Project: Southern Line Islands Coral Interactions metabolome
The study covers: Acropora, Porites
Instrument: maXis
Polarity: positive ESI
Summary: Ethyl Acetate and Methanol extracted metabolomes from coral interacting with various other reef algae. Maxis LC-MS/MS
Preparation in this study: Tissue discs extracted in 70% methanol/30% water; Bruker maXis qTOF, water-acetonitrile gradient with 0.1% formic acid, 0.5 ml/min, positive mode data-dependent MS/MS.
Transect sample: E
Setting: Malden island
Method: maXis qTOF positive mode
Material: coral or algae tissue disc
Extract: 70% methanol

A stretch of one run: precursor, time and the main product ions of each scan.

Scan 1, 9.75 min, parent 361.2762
(319.1028,75); (305.1718,75); (299.1554,71); (295.1276,100); (277.1813,98)
(227.0315,96); (226.9521,78); (206.1813,73); (123.0422,80); (104.9922,69)

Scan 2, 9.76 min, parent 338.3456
(338.3432,100); (258.0972,43); (256.2651,59); (236.1815,54); (217.1168,46)
(181.1581,48); (151.1541,58); (125.0995,46); (123.0819,52); (111.1154,70)

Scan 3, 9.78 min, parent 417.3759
(361.2379,25); (360.3185,40); (359.2549,47); (263.1961,24); (221.0670,28)
(205.0764,24); (164.1076,25); (123.1215,26); (122.0568,100); (75.9347,25)

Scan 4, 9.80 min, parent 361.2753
(359.2046,100); (332.3317,71); (309.1660,64); (265.0955,61); (247.0961,65)
(235.1642,61); (226.9481,70); (205.1567,88); (181.0965,74); (164.9351,71)

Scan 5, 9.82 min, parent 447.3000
(445.3615,100); (445.3356,73); (445.2764,49); (445.2451,60); (399.3578,30)
(387.2779,35); (305.1723,42); (247.0432,30); (217.1259,34); (193.1425,30)

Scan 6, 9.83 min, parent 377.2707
(375.2435,100); (361.1902,92); (319.1887,58); (317.1366,56); (274.1844,50)
(247.1934,51); (193.0900,51); (151.1446,51); (137.0667,51); (107.0869,64)

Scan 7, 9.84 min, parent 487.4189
(485.5327,28); (485.3956,100); (485.3076,28); (484.5415,36); (429.3666,28)
(427.3117,24); (237.1127,22); (197.0819,22); (183.1030,25); (109.0629,22)

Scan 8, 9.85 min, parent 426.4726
(426.4666,100); (424.4354,18); (408.4576,34); (226.2507,27); (198.2227,45)
(181.0860,23); (172.1713,25); (139.0756,26); (137.1319,20); (95.0878,18)

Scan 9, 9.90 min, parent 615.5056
(613.5873,29); (613.5159,100); (613.4298,47); (613.3846,35); (612.9223,24)
(612.4016,30); (553.4679,23); (527.4767,29); (459.3389,25); (359.2978,26)

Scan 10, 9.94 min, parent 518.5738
(518.5687,100); (516.5462,9); (516.4533,15); (515.4461,17); (515.4080,6)
(459.2877,10); (277.1707,8); (270.3156,6); (158.9619,9); (123.1194,6)

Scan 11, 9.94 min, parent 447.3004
(445.3622,100); (445.3355,71); (445.2720,65); (401.3810,24); (349.2433,24)
(323.0406,24); (312.1940,24); (309.1559,24); (292.1712,24); (181.0915,27)

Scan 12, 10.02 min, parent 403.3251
(401.4122,73); (401.3017,73); (401.2455,92); (387.2556,100); (347.1665,84)
(331.2028,73); (313.2000,81); (299.2381,77); (167.1046,75); (145.0483,72)

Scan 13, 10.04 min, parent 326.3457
(326.3440,100); (270.2752,43); (267.1639,25); (256.2558,24); (213.1091,25)
(212.9638,26); (211.0627,24); (183.1137,24); (102.0942,24); (93.0762,26)

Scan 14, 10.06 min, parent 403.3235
(332.2238,83); (332.1985,86); (331.2052,93); (313.1931,86); (261.1447,86)
(203.0627,88); (201.0106,98); (135.0056,100); (123.0780,95); (123.0448,86)

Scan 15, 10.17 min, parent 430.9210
(429.3284,43); (429.2459,41); (373.2954,35); (302.1787,36); (277.1407,50)
(226.9495,83); (187.1458,34); (165.0920,62); (158.9640,100); (90.9760,42)

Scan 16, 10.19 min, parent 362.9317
(361.2734,100); (361.2293,58); (361.1668,22); (345.1241,19); (305.2150,17)
(303.1663,18); (300.9393,21); (226.9588,26); (191.0660,17); (158.9631,41)

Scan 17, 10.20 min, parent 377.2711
(375.2397,100); (375.1961,26); (319.1896,26); (252.1284,28); (247.1755,32)
(206.0823,33); (176.0415,28); (174.1059,33); (107.9685,26); (64.9890,32)

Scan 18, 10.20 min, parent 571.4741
(571.4727,99); (569.9126,22); (569.4896,100); (569.4562,43); (568.3694,23)
(555.3627,21); (465.5186,24); (361.2747,24); (321.1698,27); (227.9752,22)

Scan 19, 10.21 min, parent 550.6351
(550.6284,100); (548.3505,20); (547.3646,16); (493.5573,16); (464.5103,16)
(407.3134,20); (296.3476,16); (282.3125,18); (267.1389,17); (127.0802,18)

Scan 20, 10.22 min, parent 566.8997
(565.3668,21); (564.3757,22); (563.3685,22); (521.5828,19); (520.5881,11)
(401.2699,11); (282.3110,12); (227.9527,13); (226.9506,100); (158.9666,34)

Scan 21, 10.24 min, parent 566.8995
(565.3659,17); (565.3577,14); (564.3840,31); (563.3820,13); (295.1453,11)
(283.3124,11); (249.1217,12); (233.1392,12); (226.9517,100); (158.9628,32)

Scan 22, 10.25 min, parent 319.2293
(317.2076,80); (317.1438,100); (284.2076,75); (263.1712,91); (259.1090,79)
(236.1300,93); (213.0889,71); (193.1149,95); (184.8903,79); (153.0494,66)

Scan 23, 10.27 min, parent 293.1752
(236.0964,24); (210.0839,31); (195.1004,23); (181.0835,38); (161.1387,100)
(158.1111,7); (121.0854,14); (107.0458,23)

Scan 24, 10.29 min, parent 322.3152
(263.1727,96); (262.1551,86); (211.0975,86); (190.9718,82); (176.9372,98)
(146.9532,84); (124.0689,84); (111.0605,100); (110.0586,98); (98.0587,86)

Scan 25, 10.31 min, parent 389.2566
(389.2529,100); (387.2272,10); (335.1908,7); (333.1933,7); (300.8078,6)
(271.8928,7); (247.1354,7); (221.1274,8); (172.1181,7); (149.1330,7)

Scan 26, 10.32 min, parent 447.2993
(447.2941,100); (445.3612,20); (445.3233,22); (445.2768,13); (445.2516,15)
(389.2614,7); (349.1695,7); (318.7734,7); (263.2008,8); (237.1010,12)

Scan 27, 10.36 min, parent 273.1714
(259.9930,77); (203.0576,96); (198.1219,90); (177.1352,56); (174.0547,79)
(151.1489,85); (139.1173,100); (135.0533,67); (135.0002,58); (130.0604,63)

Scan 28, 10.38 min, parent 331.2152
(329.1920,100); (300.7710,82); (241.1587,65); (241.0969,75); (206.8183,65)
(169.9564,81); (164.9242,75); (128.9549,60); (127.0814,72); (122.0833,78)

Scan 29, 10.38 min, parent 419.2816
(419.2762,100); (417.3747,35); (417.2984,27); (417.2493,27); (417.2085,20)
(404.2589,18); (401.3044,18); (335.2029,16); (207.1009,18); (191.0644,17)

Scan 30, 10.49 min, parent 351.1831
(349.2653,30); (349.1791,100); (319.1565,35); (291.1543,33); (289.1476,29)
(215.0428,33); (177.0828,31); (135.1140,31); (123.0799,30); (96.0138,30)

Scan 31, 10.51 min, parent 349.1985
(347.1676,100); (283.0721,42); (235.1249,54); (217.0781,45); (193.0919,52)
(179.1007,49); (147.0780,43); (123.1169,47); (123.0794,44); (123.0419,44)

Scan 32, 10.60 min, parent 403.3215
(403.3198,100); (367.2292,40); (347.2260,52); (345.1671,59); (332.2184,43)
(331.2084,55); (292.2389,44); (263.0870,42); (179.1014,42); (179.0667,46)

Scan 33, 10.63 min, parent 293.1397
(291.2437,39); (247.2878,20); (236.1457,32); (222.1170,45); (188.1470,31)
(179.0699,41); (160.1375,100); (158.9624,46); (119.0965,24); (109.1005,48)

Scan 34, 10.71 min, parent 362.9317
(361.2724,100); (361.2297,49); (361.1630,23); (360.2537,14); (305.2108,15)
(303.1613,16); (295.1421,15); (293.1772,18); (291.1642,13); (158.9646,34)

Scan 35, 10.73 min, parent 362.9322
(361.2705,100); (361.2275,69); (303.1497,27); (275.2059,19); (226.9526,30)
(211.0915,14); (158.9641,56); (153.0910,13); (135.0537,13); (123.0404,20)

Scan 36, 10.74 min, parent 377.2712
(377.2658,67); (375.2358,82); (319.1866,66); (317.1650,49); (307.1953,49)
(270.1977,48); (249.1056,69); (232.2068,54); (193.0842,100); (123.0450,51)

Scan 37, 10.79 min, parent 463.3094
(461.3575,54); (461.3208,73); (461.2915,100); (461.2621,65); (443.3500,49)
(391.2542,55); (389.2592,57); (375.1986,52); (251.1240,51); (123.0779,52)

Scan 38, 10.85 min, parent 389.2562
(387.2368,100); (373.1749,34); (371.1399,31); (348.2751,33); (332.2035,36)
(331.2069,58); (237.1024,33); (187.0580,33); (139.1148,37); (95.0873,35)

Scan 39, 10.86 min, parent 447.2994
(445.3361,74); (445.2700,100); (389.3035,30); (345.1900,40); (314.1789,30)
(277.1360,33); (250.1803,31); (195.0966,38); (158.9623,30); (133.1013,34)

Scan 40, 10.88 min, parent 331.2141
(323.2218,100); (264.1236,72); (240.2682,71); (207.1337,63); (164.0795,65)
(163.1147,66); (157.0886,65); (123.1104,75); (123.0354,65); (119.0785,72)

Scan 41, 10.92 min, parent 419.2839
(419.2778,100); (417.3159,18); (417.2554,33); (403.2390,15); (373.2241,19)
(329.2708,17); (293.1415,15); (279.1478,14); (255.1397,14); (151.1525,13)

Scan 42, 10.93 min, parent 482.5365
(482.5304,100); (480.5522,67); (480.5138,41); (417.3525,22); (258.2776,28)
(254.2865,39); (249.1917,20); (244.1465,19); (193.0962,21); (105.0682,19)

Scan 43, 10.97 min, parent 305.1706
(303.1409,100); (291.1608,32); (278.1793,33); (264.1173,33); (235.1241,32)
(210.9842,33); (183.8307,34); (176.1408,29); (119.0069,32); (113.0602,30)

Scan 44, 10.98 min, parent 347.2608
(345.1627,100); (289.1605,69); (287.1479,75); (286.2134,69); (285.1436,75)
(235.0997,72); (225.0473,69); (216.1059,75); (205.0851,69); (147.0759,71)

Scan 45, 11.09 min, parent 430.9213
(429.3319,14); (429.2644,26); (373.1912,16); (363.2135,14); (361.1591,13)
(277.1347,13); (227.9524,15); (226.9515,100); (159.9681,17); (158.9644,90)

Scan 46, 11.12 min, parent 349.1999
(347.2501,100); (275.1503,61); (221.2330,73); (207.1025,59); (203.1403,58)
(191.1805,59); (161.1762,61); (152.0853,69); (139.0776,61); (125.0972,80)

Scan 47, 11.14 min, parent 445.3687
(445.3635,100); (443.3689,26); (443.3030,31); (443.2318,29); (387.2815,25)
(387.2133,26); (355.2162,35); (261.1476,28); (208.1096,32); (153.0544,25)

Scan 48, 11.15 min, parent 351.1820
(351.1774,60); (349.2486,44); (349.1818,100); (292.1543,45); (263.2036,42)
(237.0792,40); (217.0792,40); (192.9961,44); (179.1043,43); (123.0428,39)

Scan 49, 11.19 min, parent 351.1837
(349.2806,61); (349.1904,100); (293.2372,62); (292.1577,60); (289.1852,61)
(287.9073,66); (262.1714,62); (195.0977,61); (177.0822,64); (123.0359,65)

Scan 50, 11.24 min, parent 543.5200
(541.4909,100); (541.4408,67); (541.4000,53); (541.3441,54); (527.4412,57)
(485.3263,52); (375.3235,58); (369.6702,48); (328.1648,48); (273.1446,82)

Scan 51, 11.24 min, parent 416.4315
(357.1912,100); (291.2290,94); (291.1562,85); (233.1127,74); (217.1226,76)
(137.0967,85); (125.0260,78); (122.0969,87); (116.0532,71); (113.0603,82)

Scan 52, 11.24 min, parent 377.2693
(375.2309,100); (375.1816,66); (321.1682,49); (291.1916,47); (245.1320,43)
(237.1135,45); (233.0780,44); (193.0804,42); (192.0760,43); (95.0701,48)

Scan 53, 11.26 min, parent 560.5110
(560.5033,79); (558.3939,48); (558.3427,34); (557.4805,100); (557.4119,55)
(557.3394,37); (529.3040,33); (528.3368,37); (357.1537,44); (158.9629,42)

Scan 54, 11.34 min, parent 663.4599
(661.5706,54); (608.3972,86); (607.3929,96); (552.3388,56); (551.3238,100)
(496.2624,68); (495.2631,86); (352.9076,51); (320.9500,53); (125.1126,61)

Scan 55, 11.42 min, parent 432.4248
(389.2090,18); (361.2998,19); (349.2951,18); (345.2789,28); (233.1239,17)
(226.9489,35); (217.1259,19); (184.8956,17); (158.9631,100); (149.0621,17)

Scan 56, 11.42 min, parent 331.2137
(331.2088,100); (329.1912,13); (188.1429,13); (175.0336,10); (147.0642,10)
(129.9883,10); (125.0529,11); (124.0423,12); (121.0854,11); (119.0919,11)

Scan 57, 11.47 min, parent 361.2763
(359.2518,33); (359.2167,39); (291.1927,29); (279.2039,27); (271.1548,44)
(193.0793,46); (185.8825,27); (158.9612,100); (122.0974,27); (113.0628,31)

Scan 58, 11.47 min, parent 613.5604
(613.5519,100); (611.5412,77); (545.4630,12); (543.5048,20); (516.4987,15)
(515.4940,12); (286.3143,16); (277.1723,12); (221.0829,13); (182.0841,13)

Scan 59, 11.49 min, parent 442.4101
(442.4114,100); (440.1345,51); (355.2210,55); (277.1749,56); (267.1313,50)
(203.1008,83); (200.1560,50); (172.1098,73); (162.1253,50); (96.0508,56)

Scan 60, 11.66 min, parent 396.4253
(396.4194,100); (394.2118,28); (308.3323,31); (287.3019,20); (284.2963,35)
(277.0980,20); (265.1306,20); (182.1990,21); (162.9725,22); (109.0978,27)
